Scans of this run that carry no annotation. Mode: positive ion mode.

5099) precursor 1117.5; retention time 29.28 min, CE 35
strong (>30%): 331.0 437.4 455.4 485.4 585.3 596.5 613.4 743.2 761.5 891.0 954.8 1071.2 1073.7
medium (5-30%): 864.2

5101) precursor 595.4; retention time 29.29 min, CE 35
strong (>30%): 551.4 559.2 577.2
medium (5-30%): 293.3 347.2 419.3 449.3 533.6 541.1 558.5 563.4 564.7 571.5 576.5

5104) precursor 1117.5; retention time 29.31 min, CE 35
strong (>30%): 613.3 631.2 689.0 743.3 769.7 937.2 955.5 1029.6 1072.8 1095.1
medium (5-30%): 454.8 648.9 761.5 779.0

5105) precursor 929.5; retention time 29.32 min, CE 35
strong (>30%): 885.6 897.1 911.4
medium (5-30%): 291.9 341.0 552.5 562.9 685.6 715.9 825.4 833.3 846.1 910.8 912.9

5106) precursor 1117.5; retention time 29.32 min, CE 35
strong (>30%): 437.6 444.3 568.7 614.2 631.8 686.5 736.2 780.6 892.2 989.5 1047.0 1071.7 1074.4 1100.3

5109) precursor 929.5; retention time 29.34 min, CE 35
strong (>30%): 455.3 457.2 473.1 634.9 909.5 910.7 911.5
medium (5-30%): 427.2 437.4 766.6 779.0 796.7 832.6 883.4

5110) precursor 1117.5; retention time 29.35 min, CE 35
strong (>30%): 437.3 455.2 585.0 605.5 613.4 761.1 891.3 901.6 985.5 1099.3
medium (5-30%): 649.2 890.6 936.9 1041.5

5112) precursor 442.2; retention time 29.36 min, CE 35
strong (>30%): 177.0 249.1 351.0 369.0 423.5
medium (5-30%): 201.1 231.1 247.1 276.1 316.9 354.2 368.3 424.4 425.0

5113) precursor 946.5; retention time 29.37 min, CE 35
strong (>30%): 455.2 473.2 720.4 752.6 767.2 769.9 795.4 883.7 902.5 910.3
medium (5-30%): 557.2 634.5 641.6 901.6

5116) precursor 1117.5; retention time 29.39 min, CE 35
strong (>30%): 362.3 437.6 454.6 455.5 613.0 631.0 641.2 733.6 839.6 901.1 1035.8 1073.6 1093.2 1099.1

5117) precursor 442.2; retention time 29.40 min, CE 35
strong (>30%): 176.6 249.1 350.4 351.1 369.0 424.5
medium (5-30%): 231.1 247.2 275.2 276.1 317.0 354.1 368.3 423.7

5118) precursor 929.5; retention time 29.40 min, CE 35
strong (>30%): 708.4 767.5 845.4 897.6 911.2
medium (5-30%): 305.2 603.3 693.1 752.9 838.0 879.7 885.7 899.4 912.6

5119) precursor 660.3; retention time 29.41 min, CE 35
strong (>30%): 449.2 467.2
medium (5-30%): 249.0 413.2 431.1 466.5 535.1 624.6 625.3 642.1
weak (<5%): 344.9 517.1 615.5 628.2

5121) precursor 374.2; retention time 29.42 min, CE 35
strong (>30%): 357.0
medium (5-30%): 235.1 253.1 338.9 358.1

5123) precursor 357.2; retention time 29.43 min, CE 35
strong (>30%): 235.1 253.0
medium (5-30%): 339.0

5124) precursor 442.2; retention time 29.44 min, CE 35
strong (>30%): 176.9 247.0 249.1 276.2 351.0 368.9 423.6 424.5
medium (5-30%): 231.0 275.3 317.0 333.2 396.2 432.9

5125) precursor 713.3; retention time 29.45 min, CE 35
strong (>30%): 681.1
medium (5-30%): 557.3 588.3 589.3 649.1 668.5 669.4 680.1 694.3 695.4
weak (<5%): 532.7 555.4 556.3 648.2

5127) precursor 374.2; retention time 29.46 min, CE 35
strong (>30%): 356.9
medium (5-30%): 235.0 253.1 339.0
weak (<5%): 358.0

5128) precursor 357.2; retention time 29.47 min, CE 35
strong (>30%): 235.0 253.1
medium (5-30%): 339.1

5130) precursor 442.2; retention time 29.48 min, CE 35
strong (>30%): 177.0 249.1 351.0 369.0 423.5 424.3 424.9
medium (5-30%): 176.3 231.1 247.0 294.2 317.1 354.2 368.0

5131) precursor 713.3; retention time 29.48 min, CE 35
strong (>30%): 681.2 695.2
medium (5-30%): 419.3 437.4 465.3 555.2 569.1 589.3 649.2 662.5 663.2 667.3 668.4 680.1

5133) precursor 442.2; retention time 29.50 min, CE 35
strong (>30%): 177.0 369.0 424.5
medium (5-30%): 176.3 247.1 248.4 249.2 275.8 350.9 368.4 423.2
weak (<5%): 231.1 265.3 397.3

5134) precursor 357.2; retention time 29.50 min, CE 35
strong (>30%): 235.0 253.0
medium (5-30%): 339.1
weak (<5%): 207.2

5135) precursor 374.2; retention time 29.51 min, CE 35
strong (>30%): 356.9
medium (5-30%): 235.2 253.1 339.0

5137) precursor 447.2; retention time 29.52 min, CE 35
strong (>30%): 212.1 389.2
medium (5-30%): 315.2 316.0 345.3 359.2
weak (<5%): 333.1

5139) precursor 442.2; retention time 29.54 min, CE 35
strong (>30%): 176.7 368.9 424.5
medium (5-30%): 231.1 247.0 249.0 351.0 367.9 422.6 423.4
weak (<5%): 317.0 335.0 396.4 399.6

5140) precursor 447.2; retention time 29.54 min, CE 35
strong (>30%): 212.1 389.2
medium (5-30%): 315.2 315.9 345.3 359.2
weak (<5%): 333.2

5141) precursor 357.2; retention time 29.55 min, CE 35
strong (>30%): 235.1 339.2
medium (5-30%): 253.0 338.3

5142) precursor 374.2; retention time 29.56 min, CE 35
strong (>30%): 357.1
medium (5-30%): 235.1 253.1 338.9 356.4 358.4
weak (<5%): 311.2 328.6

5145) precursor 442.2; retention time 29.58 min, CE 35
strong (>30%): 176.8 368.9 424.6
medium (5-30%): 231.1 247.0 249.0 317.1 351.1 397.3 422.6 423.4
weak (<5%): 201.1 379.1 396.3

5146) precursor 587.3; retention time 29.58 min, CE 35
strong (>30%): 419.3 421.3 465.3 483.2 543.4 569.0
medium (5-30%): 231.1 247.3 338.9 353.3 437.3 447.3 501.3 525.5

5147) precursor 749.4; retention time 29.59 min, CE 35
strong (>30%): 419.4 421.4 465.3 645.3
medium (5-30%): 353.4 437.2 483.1 569.3 625.7 626.4 705.4 716.3 717.3 731.4

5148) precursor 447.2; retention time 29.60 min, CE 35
strong (>30%): 212.0 389.2
medium (5-30%): 315.2 316.0 345.4 359.1 429.2
weak (<5%): 213.2 214.1 287.2 333.3 403.2 415.3

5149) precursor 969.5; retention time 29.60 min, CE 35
strong (>30%): 337.2 648.9 659.1 849.9 883.4 886.9 925.7 937.1 951.4
medium (5-30%): 698.5 703.5 775.4 785.1 877.5

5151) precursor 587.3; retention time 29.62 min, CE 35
strong (>30%): 231.1 303.2 339.2 421.4 465.3 483.4 569.0
medium (5-30%): 249.0 437.3 501.3 523.3 541.2 543.2 568.1

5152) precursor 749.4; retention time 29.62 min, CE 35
strong (>30%): 419.3 421.4 465.2 645.2 705.5 717.1 731.6
medium (5-30%): 563.0 625.9 627.3 663.6 704.7 713.4 730.6

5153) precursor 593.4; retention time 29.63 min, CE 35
strong (>30%): 549.2 575.1
medium (5-30%): 287.3 289.1 309.0 327.4 402.6 461.2 495.4 539.1 547.3 556.9 576.8 584.0

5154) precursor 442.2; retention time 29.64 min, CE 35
strong (>30%): 249.1 351.1 369.1 388.9 396.5 424.4
medium (5-30%): 177.0 247.2 275.3 276.1 317.0 368.3 371.3 423.6

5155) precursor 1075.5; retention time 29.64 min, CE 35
strong (>30%): 642.1 733.4 773.4 901.5 990.1 1030.9 1031.5 1037.1 1043.3 1057.1 1057.7
medium (5-30%): 847.4 851.2 852.5

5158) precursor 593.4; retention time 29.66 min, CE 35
strong (>30%): 549.1 574.8 575.6
medium (5-30%): 287.0 290.9 327.0 431.1 444.0 495.3 543.1 550.2 556.5 557.4 561.2

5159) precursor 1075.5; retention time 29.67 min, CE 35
strong (>30%): 450.4 674.4 750.6 779.5 788.6 793.1 867.8 925.6 968.1 973.9 995.8 1032.6 1044.3 1058.3

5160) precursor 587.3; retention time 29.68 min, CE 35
strong (>30%): 542.6 543.3 569.4
medium (5-30%): 365.4 385.5 421.3 464.9 465.5 471.4 483.4 501.2 505.7 551.4 560.0

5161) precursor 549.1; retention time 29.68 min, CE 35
strong (>30%): 301.1 513.2 531.1
medium (5-30%): 283.0 343.3 367.3 409.1 495.2

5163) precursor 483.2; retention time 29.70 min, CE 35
strong (>30%): 319.1 336.9 426.9 465.1
medium (5-30%): 231.1 235.1 249.0 375.2 391.0 393.1 409.0 436.9 447.2 464.3

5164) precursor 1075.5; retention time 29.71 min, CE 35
strong (>30%): 449.1 540.0 727.1 775.7 881.4 899.3 913.3 923.2 1012.3 1013.3 1029.0 1031.6 1057.1 1057.8

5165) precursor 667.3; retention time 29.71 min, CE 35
strong (>30%): 635.2 649.2 650.0
medium (5-30%): 347.2 480.4 481.1 512.5 527.2 542.4 543.3 603.2 617.1 623.5 634.0

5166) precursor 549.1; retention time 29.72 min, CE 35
strong (>30%): 301.1 343.3 513.1 531.4
medium (5-30%): 283.1 367.2 409.3 495.1 530.7
weak (<5%): 427.2 505.3

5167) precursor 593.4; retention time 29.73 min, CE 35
strong (>30%): 549.1 575.3
medium (5-30%): 289.3 327.3 447.0 484.4 507.1 521.0 531.3 555.6 561.2 563.5 565.1 574.4

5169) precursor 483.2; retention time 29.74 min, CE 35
strong (>30%): 318.9 337.0 409.0 426.9 465.0
medium (5-30%): 216.9 231.1 235.1 249.0 301.1 336.3 375.2 390.8 392.9

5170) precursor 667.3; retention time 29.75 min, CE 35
strong (>30%): 634.4 635.3 649.1 650.1
medium (5-30%): 315.2 347.4 480.4 481.3 513.2 543.3 603.3 617.4 623.5 631.3

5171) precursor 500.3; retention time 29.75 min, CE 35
strong (>30%): 482.9
medium (5-30%): 211.2 248.9 419.0 426.3 437.3 455.1 456.4 457.4 465.3 468.1 481.6 482.3 491.1

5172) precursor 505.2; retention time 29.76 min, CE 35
strong (>30%): 287.1 373.2 374.0 447.2
medium (5-30%): 329.3 403.3 417.2
weak (<5%): 271.4 272.2 429.3 487.4

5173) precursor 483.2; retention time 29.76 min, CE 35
strong (>30%): 248.4 319.2 337.2 340.6 375.1 377.2 392.0 393.1 437.7 440.2 441.4 465.4 466.2 475.4

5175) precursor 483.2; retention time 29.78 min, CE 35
strong (>30%): 337.0 409.0 427.0 464.9
medium (5-30%): 217.2 231.1 235.3 249.0 319.0 375.0 391.0 393.0 437.2 447.1

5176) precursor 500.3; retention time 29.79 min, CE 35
strong (>30%): 468.1 481.4 482.2 483.0
medium (5-30%): 249.0 339.4 367.5 413.7 437.4 454.1 455.2 458.8 473.5 490.5

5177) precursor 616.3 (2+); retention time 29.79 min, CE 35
strong (>30%): 462.2 571.3 572.4 597.5 598.4
medium (5-30%): 285.4 305.2 366.8 368.5 475.3 535.0 543.1 599.3 923.2

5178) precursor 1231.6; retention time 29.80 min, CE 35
strong (>30%): 663.6 701.2 835.3 849.3 873.5 920.7 953.6 1068.9 1168.5 1169.6 1187.6 1213.4 1231.8
medium (5-30%): 864.4

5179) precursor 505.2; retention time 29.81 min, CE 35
strong (>30%): 287.1 374.0 447.2
medium (5-30%): 272.1 373.3 403.4 417.1 487.3

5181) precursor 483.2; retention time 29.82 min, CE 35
strong (>30%): 217.2 235.2 319.0 337.0 375.0 409.0 427.0 446.9 465.1
medium (5-30%): 249.1 391.0 393.0 429.1 464.1

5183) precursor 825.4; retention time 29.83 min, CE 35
strong (>30%): 662.7 781.4 807.1
medium (5-30%): 423.7 481.8 531.0 532.2 646.6 663.5 692.0 761.5 767.6 797.8 808.0

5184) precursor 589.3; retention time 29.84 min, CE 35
strong (>30%): 529.4 545.3 571.3
medium (5-30%): 341.2 425.5 431.3 491.5 503.4 530.3 542.9 552.9 557.4 559.4 573.6

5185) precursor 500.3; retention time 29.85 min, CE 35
strong (>30%): 481.6 482.3 483.1
medium (5-30%): 325.2 412.3 420.8 426.8 437.4 455.2 456.5 468.3 484.0 485.0 490.9

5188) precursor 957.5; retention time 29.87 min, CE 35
strong (>30%): 455.7 456.4 614.4 630.9 663.1 666.9 812.3 895.0 926.2
medium (5-30%): 299.3 366.2 844.6 923.5 942.8

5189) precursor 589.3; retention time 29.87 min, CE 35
strong (>30%): 529.4 545.4
medium (5-30%): 341.6 503.2 507.7 513.0 515.5 526.0 539.0 543.3 553.4 557.2 571.3 580.2

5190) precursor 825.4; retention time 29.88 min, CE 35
strong (>30%): 457.3 513.2 793.3 807.4
medium (5-30%): 443.5 514.0 531.3 532.4 629.0 733.5 743.6 763.5 780.7 781.8

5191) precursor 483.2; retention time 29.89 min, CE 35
strong (>30%): 217.3 235.1 337.1 409.0 439.4 465.3
medium (5-30%): 319.2 374.9 390.7 423.2 427.0 430.1 447.2 474.0

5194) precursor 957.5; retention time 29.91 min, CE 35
strong (>30%): 456.0 473.4 580.7 620.4 625.4 632.1 747.4 775.8 790.0 812.1 914.5 926.4 928.1 940.0

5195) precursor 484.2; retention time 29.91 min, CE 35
strong (>30%): 145.1 231.1 374.9 392.9
medium (5-30%): 153.1 213.1 228.8 249.0 273.1 361.2 377.2 392.0 465.6 466.3

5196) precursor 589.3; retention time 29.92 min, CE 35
strong (>30%): 545.4 571.3
medium (5-30%): 341.2 399.2 400.5 503.3 529.3 535.1 543.4 556.8 557.6 559.4 572.1 580.4

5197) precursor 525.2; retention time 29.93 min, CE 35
strong (>30%): 401.2 403.2 493.2
medium (5-30%): 400.3 402.2 492.4
weak (<5%): 371.3

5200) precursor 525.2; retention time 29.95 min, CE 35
strong (>30%): 401.2 493.2
medium (5-30%): 400.5 402.2 403.2 492.4
weak (<5%): 371.2

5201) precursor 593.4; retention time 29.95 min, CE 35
strong (>30%): 575.3
medium (5-30%): 507.1 539.0 549.5 557.2 574.7
weak (<5%): 447.3 495.8 561.1 576.3

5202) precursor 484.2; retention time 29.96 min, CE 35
strong (>30%): 145.1 231.1 374.9 377.1 392.4 393.1 466.4
medium (5-30%): 153.0 273.1 357.0 361.3 421.3 465.7 475.1

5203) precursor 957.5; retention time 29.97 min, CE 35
strong (>30%): 654.1 692.7 749.8 756.5 759.7 812.2 894.9 912.4 914.6 927.6 939.9 940.6
medium (5-30%): 796.9 926.6

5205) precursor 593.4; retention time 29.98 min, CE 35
strong (>30%): 575.0
medium (5-30%): 539.1 557.2
weak (<5%): 327.0 556.5

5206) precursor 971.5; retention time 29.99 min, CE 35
strong (>30%): 398.2 433.3 439.2 645.0 775.7 795.0 816.5 924.8 927.2 938.7 953.5
medium (5-30%): 383.4 699.1 885.2

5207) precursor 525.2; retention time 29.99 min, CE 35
strong (>30%): 401.2 493.2
medium (5-30%): 402.2 403.1 492.4

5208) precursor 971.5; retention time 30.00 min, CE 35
strong (>30%): 408.2 567.6 608.5 610.3 634.4 677.3 772.1 822.1 884.3 928.8 940.4
medium (5-30%): 483.4 747.5 796.3

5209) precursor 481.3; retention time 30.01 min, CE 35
strong (>30%): 424.6 425.2 437.4 463.1
medium (5-30%): 334.9 353.1 368.9 379.2 416.1 421.2 423.3 435.3 445.3 472.2

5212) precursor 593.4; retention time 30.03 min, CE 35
strong (>30%): 575.2
medium (5-30%): 539.3 549.3 557.2 561.1 574.5
weak (<5%): 576.0 584.3

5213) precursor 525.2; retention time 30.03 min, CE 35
strong (>30%): 401.2 493.3
medium (5-30%): 402.3 403.2 492.5
weak (<5%): 371.2 481.4

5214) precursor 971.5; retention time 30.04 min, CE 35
strong (>30%): 409.5 470.1 677.1 691.1 824.7 943.6 953.5 954.2
medium (5-30%): 628.3 642.5 818.6 834.9 886.4 936.0

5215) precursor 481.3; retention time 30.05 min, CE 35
strong (>30%): 425.0 437.4 462.9
medium (5-30%): 233.2 287.1 289.1 323.2 335.0 379.2 423.2 426.9 435.2 449.3 472.2

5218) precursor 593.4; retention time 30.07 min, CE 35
strong (>30%): 575.1
medium (5-30%): 271.2 345.3 460.2 469.2 511.0 532.0 539.0 542.0 549.2 557.1 561.1 576.4 581.3

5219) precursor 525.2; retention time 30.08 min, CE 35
strong (>30%): 401.2 493.2
medium (5-30%): 402.1 403.1 492.4
weak (<5%): 371.1

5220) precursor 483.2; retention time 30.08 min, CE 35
strong (>30%): 235.1 343.3 439.4 447.2 465.3
medium (5-30%): 231.2 248.8 391.0 402.4 408.8 417.8 437.3 451.6 474.2

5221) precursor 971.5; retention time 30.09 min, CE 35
strong (>30%): 571.4 765.2 825.4 913.8 921.1 928.6 953.9
medium (5-30%): 510.6 530.2 809.2 823.3 826.0 886.4 945.2

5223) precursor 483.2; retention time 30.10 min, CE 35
strong (>30%): 390.9 447.1 464.4 465.2
medium (5-30%): 216.8 231.0 235.0 248.9 343.2 408.9 426.9 429.1 437.3 446.5

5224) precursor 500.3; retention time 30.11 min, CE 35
strong (>30%): 402.6 426.4 481.2 482.2 482.9
medium (5-30%): 329.3 335.2 421.7 434.3 444.5 455.5 476.2 484.3 490.4

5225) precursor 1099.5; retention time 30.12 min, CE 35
strong (>30%): 563.5 790.7 851.5 867.6 939.9 989.0 1009.6 1037.8 1055.5 1081.4 1087.6
medium (5-30%): 542.4 821.1 922.7

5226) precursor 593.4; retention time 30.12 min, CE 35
strong (>30%): 549.0 574.8 575.4
medium (5-30%): 271.2 289.2 345.2 467.2 469.3 495.3 517.1 547.0 556.7 557.4 561.2

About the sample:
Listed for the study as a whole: Medicago truncatula, blank sample
Acquired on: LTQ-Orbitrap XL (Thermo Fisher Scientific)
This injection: treatment: 15N-labeled; organism: Medicago truncatula; tissue: shoot; cultivar: Jemalong A17
Data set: Medicago truncatula shoot metabolite analysis using stable isotopes
Accession: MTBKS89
